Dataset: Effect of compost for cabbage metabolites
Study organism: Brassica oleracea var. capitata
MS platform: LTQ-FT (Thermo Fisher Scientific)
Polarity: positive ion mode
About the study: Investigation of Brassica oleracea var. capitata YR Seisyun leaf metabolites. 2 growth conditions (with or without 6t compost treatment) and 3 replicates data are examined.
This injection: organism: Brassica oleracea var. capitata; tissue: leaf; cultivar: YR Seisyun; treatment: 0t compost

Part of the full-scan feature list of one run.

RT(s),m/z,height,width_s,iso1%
110,310.996,8.8e3,20,-
111,308.007,1.6e4,10,-
111,377.041,1.6e4,16,-
114,236.184,4.8e4,13,-
114,811.902,2.2e4,18,-
114,818.397,1.7e4,17,-
114,612.290,1.4e4,26,-
114,819.918,8.6e3,12,-
116,609.238,4.3e4,26,-
116,625.276,3.8e4,26,39
116,1115.055,3.1e4,20,42
116,405.209,2.0e4,26,-
116,405.460,1.7e4,20,-
116,154.000,1.5e4,16,-
116,307.989,1.5e4,22,-
116,304.645,1.4e4,38,-
116,309.986,1.0e4,13,-
116,570.326,1.0e4,26,83
116,376.043,7.9e3,28,-
117,405.447,1.9e4,20,-
117,641.271,1.8e4,36,36
117,657.266,1.3e4,26,-
117,818.368,9.8e3,10,64
117,265.952,8.9e3,13,-
119,1361.264,4.7e4,28,93
119,405.196,2.7e4,20,33
119,269.948,1.8e4,10,-
119,304.646,1.7e4,12,28
119,551.352,1.7e4,17,-
119,1104.708,1.5e4,29,-
119,379.038,1.5e4,26,-
119,153.998,1.4e4,17,-
119,313.992,1.3e4,20,-
119,405.201,1.3e4,26,70
119,1080.556,1.2e4,12,97
119,154.999,9.6e3,12,-
119,550.836,9.4e3,35,-
119,1495.769,9.3e3,25,-
119,405.205,8.5e3,22,-
119,561.818,8.5e3,42,-
